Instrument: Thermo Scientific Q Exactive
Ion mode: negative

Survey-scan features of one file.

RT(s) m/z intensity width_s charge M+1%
77 173.956 1.2e5 5 - -
77 161.936 9.0e4 4 - -
77 440.223 7.4e4 5 - -
78 314.946 3.3e5 11 - -
78 127.997 2.2e5 15 - -
78 412.192 2.2e5 6 - -
78 158.082 1.9e5 9 - -
78 235.974 1.6e5 11 - -
78 110.025 1.4e5 13 - -
78 157.871 1.3e5 8 - -
78 328.984 1.3e5 8 - -
78 135.051 1.2e5 15 - -
78 197.082 1.1e5 10 - -
78 182.922 1.1e5 3 - -
78 256.996 1.0e5 7 - -
78 175.097 9.6e4 8 - -
78 153.056 9.3e4 12 - -
78 263.113 9.0e4 7 - -
78 215.010 8.9e4 17 - -
78 166.051 8.6e4 10 - -
78 205.108 8.6e4 8 - -
78 259.155 7.7e4 7 - -
78 108.046 7.3e4 19 - -
78 154.051 7.2e4 8 - -
78 410.987 6.9e4 4 - -
78 125.024 5.9e4 14 - -
78 92.975 3.5e5 17 - -
78 173.082 3.4e5 10 - -
78 171.958 2.9e5 6 - -
78 187.061 2.8e5 10 - -
78 84.028 2.6e5 14 - -
78 283.028 2.4e5 10 - -
78 189.077 2.1e5 10 - -
78 149.945 2.1e5 7 - -
78 157.872 2.1e5 7 - -
78 235.119 1.5e5 8 - -
78 484.213 1.2e5 7 - -
78 135.971 1.2e5 10 - -
78 92.034 1.2e5 13 - -
78 275.046 1.1e5 8 - -
78 246.008 1.0e5 8 - -
78 232.975 7.9e4 13 - -
78 199.061 7.8e4 11 - -
78 365.031 7.2e4 5 - -
78 164.072 6.7e4 14 - -
78 232.091 6.5e4 4 - -
79 178.815 3.0e5 5 - -
79 114.936 2.4e5 11 - -
79 148.906 2.0e5 6 - -
79 345.015 1.3e5 7 - -
79 72.993 1.2e5 13 - -
79 169.051 1.2e5 9 - -
79 83.001 1.1e5 13 - -
79 166.014 9.1e4 13 - -
79 124.040 7.7e4 12 - -
79 239.033 7.7e4 8 - -
79 174.077 7.6e4 5 - -
79 156.945 5.5e4 4 - -
79 169.850 2.7e5 4 - -
79 167.851 1.7e5 4 - -
79 130.051 1.6e5 13 - -
79 220.996 1.5e5 12 - -
79 110.976 1.4e5 7 - -
79 161.045 1.3e5 19 - -
79 103.957 1.3e5 6 - -
79 116.935 1.1e5 12 - -
79 126.936 1.1e5 8 - -
79 153.017 1.1e5 13 - -
79 77.015 8.0e4 12 - -
79 82.954 7.4e4 6 - -
79 149.061 7.0e4 18 - -
79 180.030 5.8e4 8 - -
80 144.045 3.4e5 14 - -
80 147.066 2.7e5 9 - -
80 176.817 2.6e5 5 - -
80 153.982 1.6e5 7 - -
80 115.004 1.6e5 9 - -
80 94.972 1.3e5 16 - -
80 172.040 1.2e5 12 - -
80 131.035 1.2e5 9 - -
80 168.067 1.0e5 9 - -
80 139.020 1.0e5 12 - -
80 171.848 7.8e4 2 - -
80 159.869 7.7e4 3 - -
80 155.035 6.8e4 3 - -
80 202.026 3.6e5 14 - -
80 200.986 2.2e5 12 - -
80 115.921 1.9e5 8 - -
80 159.030 1.7e5 8 - -
80 144.067 1.3e5 13 - -
80 90.028 1.3e5 12 - -
80 387.026 1.2e5 8 - -
80 178.051 1.2e5 8 - -
80 108.022 9.5e4 7 - -
80 128.933 7.4e4 4 - -
80 186.085 7.0e4 5 - -
80 153.031 7.0e4 10 - -
80 216.106 6.9e4 2 - -
80 191.056 6.6e4 5 - -
80 139.015 6.5e4 9 - -
81 117.019 2.1e5 16 - -
81 202.029 1.6e5 14 - -
81 172.098 1.3e5 7 - -
81 205.072 1.0e5 13 - -
81 142.917 9.9e4 6 - -
81 144.916 8.9e4 6 - -
81 125.036 8.1e4 15 - -
81 76.012 7.3e4 13 - -
81 157.994 7.0e4 11 - -
81 215.002 6.2e4 4 - -
82 100.926 9.6e4 6 - -
82 90.019 7.9e4 9 - -
82 313.119 6.3e4 6 - -
82 152.047 6.2e4 7 - -
82 183.005 1.4e5 15 - -
82 71.013 1.3e5 24 - -
82 182.009 9.2e4 12 - -
82 239.013 7.1e4 11 - -
82 869.610 6.8e4 4 - -
83 119.947 3.7e5 8 - -
83 216.033 8.2e4 13 - -
83 353.014 5.9e4 2 - -
83 172.106 5.0e4 20 - -
83 136.862 2.7e5 11 - -
83 121.944 1.2e5 8 - -
83 817.578 7.0e4 15 - -
83 278.995 5.1e4 6 - -
84 138.860 1.9e5 10 - -
84 191.859 1.7e5 3 - -
84 268.801 1.3e5 6 - -
84 864.575 1.2e5 16 1 58
84 191.857 1.2e5 5 - -
84 868.607 1.1e5 15 - -
84 210.842 7.1e4 15 - -
85 173.842 1.8e5 4 - -
85 175.840 1.7e5 5 - -
85 219.855 1.5e5 9 - -
85 221.852 1.3e5 10 - -
85 143.868 1.2e5 4 - -
85 866.591 8.5e4 17 1 71
85 170.848 7.8e4 5 - -
85 145.865 7.5e4 4 - -
85 270.798 7.1e4 10 - -
85 83.050 6.4e4 15 - -
85 177.837 6.3e4 4 - -
85 156.866 3.5e5 7 - -
85 203.799 2.5e5 7 - -
85 171.831 2.1e5 15 - -
85 178.834 6.4e4 2 - -
85 105.960 4.5e4 4 - -
86 151.874 2.5e5 6 - -
86 158.863 6.1e4 6 - -
86 208.845 5.0e4 17 - -
86 195.723 2.7e5 6 - -
86 195.898 2.3e5 2 - -
86 199.714 1.5e5 6 - -
86 180.860 1.1e5 6 - -
86 177.860 8.2e4 5 - -
86 162.773 6.7e4 16 - -
86 266.804 6.5e4 13 - -
86 84.022 5.4e4 5 - -
86 127.874 5.4e4 18 - -
86 469.220 5.2e4 5 - -
87 168.832 3.5e5 9 - -
87 333.091 1.8e5 12 - -
87 166.833 1.5e5 21 - -
87 173.829 1.5e5 16 - -
87 167.835 1.3e5 12 - -
87 194.906 9.8e4 15 - -
87 202.802 7.5e4 6 - -
87 169.017 7.0e4 24 - -
87 214.988 6.4e4 10 - -
87 261.098 5.5e4 5 - -
87 210.931 5.4e4 15 - -
87 168.030 4.1e4 20 - -
87 158.847 3.7e5 21 - -
87 159.905 2.0e5 4 - -
87 192.049 1.7e5 5 - -
87 138.890 1.6e5 6 - -
87 427.169 1.4e5 9 - -
87 195.725 1.3e5 6 - -
87 121.031 1.2e5 7 - -
87 319.176 8.7e4 6 - -
87 347.153 8.4e4 5 - -
87 276.978 8.0e4 8 - -
87 97.965 7.6e4 5 - -
87 96.960 7.2e4 21 - -
87 178.859 7.2e4 8 - -
87 170.829 6.6e4 6 - -
87 369.068 6.6e4 4 - -
87 174.861 6.6e4 8 - -
87 178.978 6.2e4 15 - -
87 157.864 5.8e4 6 - -
87 122.061 5.8e4 7 - -
87 156.998 5.0e4 16 - -
87 126.936 4.5e4 14 - -
87 261.134 3.7e4 5 - -
88 197.897 3.5e5 7 - -
88 330.919 1.3e5 15 - -
88 176.981 1.3e5 18 - -
88 150.887 1.3e5 20 - -
88 194.956 1.2e5 17 - -
88 227.023 1.2e5 9 - -
88 514.284 1.1e5 13 - -
88 170.911 8.5e4 17 - -
88 173.004 8.3e4 11 - -
88 208.935 6.7e4 9 - -
88 162.906 6.7e4 7 - -
88 154.934 6.4e4 17 - -
88 258.921 5.3e4 14 - -
88 141.092 3.5e4 6 - -
89 130.996 3.2e5 13 - -
89 130.957 9.6e4 9 - -
89 152.937 8.4e4 17 - -
89 319.056 6.3e4 7 - -
89 332.916 5.0e4 14 - -
89 246.913 4.8e4 7 - -
89 165.056 4.0e4 5 - -
89 139.015 4.1e4 12 - -
89 193.108 3.6e4 2 - -
89 187.134 3.5e4 17 - -
91 252.942 2.1e5 18 - -
91 248.973 1.0e5 12 - -
91 251.945 4.8e4 20 - -
91 842.581 4.6e4 9 - -
91 133.051 3.8e4 6 - -
91 223.849 3.7e4 3 - -
91 102.028 3.4e4 5 - -
91 816.531 1.3e5 13 1 41
91 254.939 8.2e4 17 - -
91 276.931 4.1e4 12 - -
91 331.919 3.6e4 7 - -
91 102.056 3.5e4 22 - -
92 152.884 1.2e5 19 - -
92 188.035 8.7e4 25 - -
93 140.036 3.8e4 17 - -
93 167.037 3.4e4 8 - -
94 168.914 1.2e5 19 - -
94 99.009 9.2e4 3 - -
94 275.045 8.0e4 16 - -
94 792.532 5.1e4 11 - -
94 139.998 3.7e4 4 - -
95 146.867 1.7e5 18 - -
95 129.871 3.4e4 14 - -
96 128.892 3.5e5 18 1 14
96 144.870 1.9e5 18 - -
96 132.886 1.2e5 15 - -
96 231.077 7.1e4 19 - -
96 138.056 3.6e4 21 - -
97 332.059 3.4e4 4 - -
97 197.958 1.3e5 20 - -
97 82.954 4.4e4 12 - -
97 212.970 3.8e4 12 - -
97 200.951 3.7e4 16 - -
97 253.942 3.2e4 15 - -
98 199.954 4.8e4 16 - -
98 234.931 3.3e4 16 - -
100 141.071 1.9e5 8 - -
100 129.006 7.1e4 31 - -
100 195.899 5.8e4 10 - -
100 193.108 3.8e4 35 - -
101 197.898 7.2e4 5 - -
101 160.777 4.1e4 10 - -
102 110.899 4.1e4 26 - -
103 242.961 3.5e4 21 - -
105 166.994 6.1e4 54 - -
105 140.963 1.1e5 7 - -
108 271.835 4.2e4 9 - -
108 105.961 4.0e4 37 - -
108 197.719 3.8e4 5 - -
110 221.842 7.8e4 11 - -
110 177.845 5.7e4 11 - -
110 179.842 5.7e4 7 - -
110 269.838 4.1e4 13 - -
110 278.938 4.1e4 20 - -
110 259.816 2.9e5 9 - -
110 219.845 1.4e5 9 - -
110 87.973 6.9e4 11 - -
110 258.819 4.8e4 9 - -
110 519.347 3.9e4 11 - -
110 299.829 3.7e4 12 - -
110 261.813 3.7e4 8 - -
110 223.849 3.6e4 8 - -
110 263.852 3.3e4 10 - -
111 195.976 1.2e5 12 - -
111 89.970 5.1e4 11 - -
111 256.822 5.1e4 9 - -
111 253.827 5.0e4 7 - -
111 301.826 4.1e4 9 - -
112 106.041 7.9e4 12 - -
112 183.931 3.3e4 7 - -
112 209.949 9.0e4 6 - -
112 175.965 3.3e4 3 - -
113 163.988 3.8e4 14 - -
113 207.994 3.6e4 9 - -
113 186.104 2.9e5 19 1 13
113 142.973 1.8e5 11 - -
113 140.976 1.7e5 10 - -
113 193.979 9.5e4 12 - -
113 82.030 8.1e4 51 - -
113 200.961 7.8e4 14 - -
113 116.004 5.6e4 11 - -
113 460.330 3.8e4 11 - -
114 301.217 1.4e5 4 - -
114 118.918 1.0e5 3 - -
114 159.939 9.9e4 17 - -
114 215.051 8.7e4 9 - -
115 281.249 2.9e5 3 - -
115 297.153 2.6e5 9 - -
115 299.202 2.5e5 3 - -
115 126.905 2.2e5 24 - -
115 399.179 1.8e5 2 - -
115 139.998 1.8e5 3 - -
115 176.961 1.7e5 38 - -
115 113.061 1.7e5 8 - -
115 236.096 7.8e4 3 - -
115 196.011 7.8e4 4 - -
115 94.965 7.3e4 11 - -
115 295.264 6.8e4 3 - -
115 339.200 6.3e4 10 - -
115 269.249 5.8e4 3 - -
115 185.155 4.3e4 48 - -
115 161.936 4.3e4 17 - -
115 142.925 4.1e4 16 - -
115 117.929 3.6e4 30 - -
115 297.244 3.5e5 2 1 19
115 840.575 3.4e5 3 1 44
115 578.302 3.2e5 2 1 25
115 241.073 3.2e5 2 - -
115 95.025 3.2e5 3 - -
115 259.119 3.1e5 3 - -
115 317.161 3.1e5 3 - -
115 339.145 3.1e5 2 - -
115 273.135 3.0e5 2 - -
115 271.228 2.9e5 2 - -
115 333.092 2.9e5 3 - -
115 480.309 2.9e5 2 - -
115 341.137 2.8e5 2 - -
115 199.170 2.8e5 4 - -
115 356.104 2.8e5 2 - -
115 205.035 2.7e5 2 - -
115 816.532 2.7e5 4 1 47
115 265.075 2.7e5 2 - -
115 192.049 2.5e5 3 - -
115 313.100 2.5e5 2 - -
115 213.150 2.4e5 3 - -
115 269.212 2.3e5 2 - -
115 123.057 2.3e5 3 - -
115 331.176 2.1e5 3 - -
115 333.192 2.1e5 2 - -
115 578.346 2.1e5 2 1 35
115 129.020 2.1e5 3 - -
115 173.118 2.1e5 3 - -
115 105.017 2.0e5 4 - -
115 163.077 1.9e5 3 - -
115 430.390 1.9e5 3 1 24
115 355.153 1.8e5 2 - -
115 365.247 1.8e5 2 - -
115 381.192 1.7e5 2 - -
115 512.269 1.6e5 2 - -
115 816.576 1.6e5 2 - -
115 353.138 1.5e5 2 - -
115 269.140 1.5e5 2 - -
115 333.156 1.5e5 3 - -
115 347.171 1.4e5 4 - -
115 452.278 1.4e5 2 - -
115 184.098 1.4e5 4 - -
115 229.108 1.3e5 4 - -
115 442.144 1.3e5 2 - -
115 315.145 1.3e5 3 - -
115 375.203 1.3e5 3 - -
115 365.182 1.2e5 2 - -
115 307.140 1.2e5 2 - -
115 580.362 1.2e5 2 - -
115 397.164 1.2e5 2 - -
115 345.192 1.2e5 4 - -
115 411.179 1.2e5 2 - -
115 299.259 1.1e5 2 - -
115 351.166 1.1e5 2 - -
115 415.174 1.1e5 2 - -
115 391.198 1.1e5 2 - -
115 389.218 1.1e5 2 - -
115 201.113 1.1e5 3 - -
115 301.166 1.1e5 2 - -
115 243.124 1.0e5 4 - -
115 287.150 1.0e5 2 - -
115 792.531 1.0e5 3 - -
115 227.202 1.0e5 5 - -
115 402.359 1.0e5 2 - -
115 313.239 9.9e4 2 - -
115 257.140 9.4e4 3 - -
115 289.129 9.4e4 2 - -
115 271.119 9.4e4 2 - -
115 188.035 9.0e4 2 - -
115 275.114 8.9e4 2 - -
115 405.213 8.8e4 2 - -
115 303.145 8.4e4 2 - -
115 191.020 8.3e4 4 - -
115 393.278 8.2e4 3 - -
115 373.187 8.0e4 2 - -
